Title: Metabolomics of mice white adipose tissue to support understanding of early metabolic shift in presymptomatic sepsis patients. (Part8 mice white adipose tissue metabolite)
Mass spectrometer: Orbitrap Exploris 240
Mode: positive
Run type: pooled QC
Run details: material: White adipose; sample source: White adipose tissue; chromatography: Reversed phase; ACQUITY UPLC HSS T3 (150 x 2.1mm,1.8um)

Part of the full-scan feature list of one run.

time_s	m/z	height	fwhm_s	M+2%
496	476.277	3.1e6	3	-
496	535.335	1.8e6	3	-
496	513.322	1.8e6	3	-
496	557.348	1.7e6	4	-
496	209.190	1.3e6	3	-
496	579.863	9.5e5	3	-
497	223.064	1.3e7	3	-
497	297.082	5.5e6	3	-
497	315.093	2.4e6	3	13
497	337.075	1.6e6	3	14
497	224.062	1.6e6	3	-
497	299.062	1.6e6	3	-
497	332.120	1.5e6	3	-
497	298.082	1.3e6	3	-
497	225.060	1.2e6	3	-
497	288.253	1.0e6	3	-
497	288.290	1.6e6	3	-
499	667.414	9.3e5	4	-
500	601.374	2.2e6	3	-
500	623.388	1.8e6	3	-
500	645.401	1.3e6	4	-
501	87.080	2.6e7	3	-
501	557.348	3.0e6	3	-
501	579.361	2.4e6	4	-
501	191.179	1.4e6	4	-
501	209.190	1.4e6	3	-
501	249.183	1.3e6	4	-
501	513.322	3.3e6	4	-
501	535.335	3.2e6	3	-
501	491.309	3.1e6	3	-
501	327.078	2.8e6	3	-
501	294.206	1.0e6	3	-
502	469.296	2.5e6	4	-
502	447.283	2.1e6	3	-
502	425.270	1.4e6	3	-
502	832.505	1.1e6	3	16
502	876.532	8.7e5	3	-
503	744.453	2.0e6	3	-
503	700.427	2.0e6	3	11
503	231.159	1.6e6	3	-
503	788.479	1.5e6	4	-
503	656.401	1.9e6	4	10
503	612.374	1.7e6	3	-
503	568.348	1.2e6	3	-
503	524.322	9.5e5	3	-
504	309.206	1.9e6	3	-
505	345.275	3.2e6	3	-
506	239.164	1.8e6	3	-
507	198.185	9.2e5	3	-
508	324.274	3.1e6	3	-
508	291.196	1.2e6	3	-
510	343.295	3.5e6	4	-
511	299.162	3.4e6	3	-
511	161.096	3.3e6	3	-
511	277.180	2.6e6	3	-
511	203.107	1.9e6	3	-
511	221.117	1.3e6	4	-
512	354.285	2.1e6	4	-
514	73.065	6.7e6	3	-
517	235.169	1.2e6	3	-
518	302.305	4.6e6	3	-
520	245.175	6.4e6	3	-
520	115.039	4.5e6	3	-
520	171.102	3.3e6	3	-
521	189.073	1.3e6	88	-
522	87.080	2.4e7	3	-
526	73.065	7.0e6	13	-
526	249.185	3.2e6	4	-
528	444.362	1.3e6	5	-
528	451.276	1.0e6	5	-
528	430.346	4.0e8	4	5
528	842.659	2.0e8	3	17
528	825.633	5.0e7	3	17
528	377.299	4.1e7	4	4
528	87.080	3.0e7	10	-
528	847.615	2.8e7	3	17
528	359.288	1.2e7	4	4
528	435.302	1.2e7	5	5
528	395.309	9.5e6	3	5
528	93.630	8.6e6	3	-
528	358.282	8.5e6	4	-
528	93.741	4.6e6	3	-
528	841.653	3.5e6	3	-
528	429.340	3.3e6	4	-
528	879.551	2.3e6	3	25
528	540.269	2.3e6	5	15
528	467.239	2.2e6	5	-
528	91.738	2.0e6	3	-
528	376.293	1.9e6	4	-
528	93.628	1.5e6	3	-
528	93.853	1.3e6	3	-
528	94.180	1.1e6	3	-
528	824.627	1.0e6	3	-
528	213.148	9.6e5	4	-
528	657.428	9.5e5	3	-
529	202.078	4.5e6	4	-
529	315.301	1.7e6	3	-
529	863.586	1.7e6	3	25
529	203.086	1.5e6	4	-
529	132.958	2.3e6	326	-
530	73.065	7.5e6	37	-
530	783.553	2.0e6	3	-
531	371.240	1.5e7	3	3
531	331.248	1.1e7	3	3
531	257.211	1.3e6	4	-
532	313.143	7.8e6	3	-
532	205.086	5.3e6	5	-
532	91.054	3.7e6	3	-
532	310.310	1.3e6	9	-
532	335.125	1.1e6	3	-
532	149.023	7.9e6	5	-
532	163.039	1.9e6	4	-
533	279.159	6.7e6	4	-
533	244.227	6.1e6	4	-
533	266.209	1.2e6	3	-
535	259.190	5.1e6	3	-
535	361.222	1.9e6	4	-
536	200.201	1.1e7	3	-
536	389.112	5.4e6	3	18
536	297.082	4.8e6	3	-
536	223.064	2.2e6	3	-
536	167.055	1.4e6	3	-
536	222.183	1.4e6	3	-
536	371.101	1.3e6	3	19
536	298.082	8.8e5	4	-
538	163.039	4.4e6	4	-
538	301.141	3.2e6	3	-
539	149.023	1.7e7	4	-
539	279.159	1.4e7	3	2
539	205.086	1.3e7	3	-
540	185.117	2.2e6	4	-
542	271.227	1.5e6	5	-
542	285.242	9.0e5	5	-
543	297.204	2.8e6	3	-
543	492.309	1.8e6	3	-
544	257.211	4.3e6	5	-
544	191.086	1.8e6	4	-
544	233.190	1.6e6	4	-
545	349.258	1.4e7	5	3
545	366.285	1.1e7	5	2
545	380.301	1.9e6	5	-
545	371.240	7.1e7	5	3
545	331.248	4.3e7	5	2
545	87.080	2.7e7	4	-
545	387.214	3.6e6	5	7
547	200.201	1.3e6	5	-
548	87.080	2.6e7	3	-
549	416.367	3.1e6	4	-
551	87.080	2.7e7	6	-
551	440.268	2.5e6	4	-
552	336.311	2.3e6	3	-
552	443.205	2.1e6	4	-
552	421.223	1.3e6	3	-
552	416.268	1.1e6	4	-
552	319.284	9.5e5	4	-
553	291.253	1.2e6	9	-
553	273.185	1.4e6	4	-
556	297.204	4.6e7	4	2
556	257.211	2.9e7	4	1
556	275.222	2.1e7	4	1
556	399.235	3.7e6	5	-
556	571.418	2.5e6	3	-
556	183.174	2.5e6	3	-
556	313.178	2.3e6	5	6
556	359.243	2.1e6	4	-
556	292.248	1.5e6	3	-
556	394.280	1.3e6	5	-
556	460.294	3.4e6	4	-
557	380.337	3.3e6	4	-
557	465.249	1.1e6	4	-
557	487.231	1.1e6	4	-
558	251.201	3.8e6	4	-
558	268.227	1.1e6	4	-
558	191.179	9.9e5	4	-
558	87.080	2.8e7	22	-
561	504.320	3.0e6	4	4
562	424.363	4.0e6	4	4
565	427.267	2.7e6	6	4
565	422.311	1.8e6	4	-
566	468.389	4.1e6	4	4
566	548.346	1.6e6	4	-
566	381.298	4.4e6	12	4
567	359.316	2.9e6	11	-
567	518.324	1.2e6	5	-
567	341.305	8.9e5	11	-
568	371.327	1.3e6	4	-
569	653.406	8.8e5	8	-
570	512.416	2.5e6	4	6
570	631.393	1.2e6	8	-
570	592.373	1.2e6	4	-
570	609.380	1.6e6	8	-
572	587.366	1.9e6	8	-
572	258.243	9.9e5	7	-
572	73.065	6.9e6	26	-
572	565.353	2.3e6	7	-
572	636.399	1.0e6	4	-
573	247.227	2.9e6	4	-
573	543.340	2.3e6	9	-
573	403.233	2.1e6	4	-
573	556.442	1.3e6	4	-
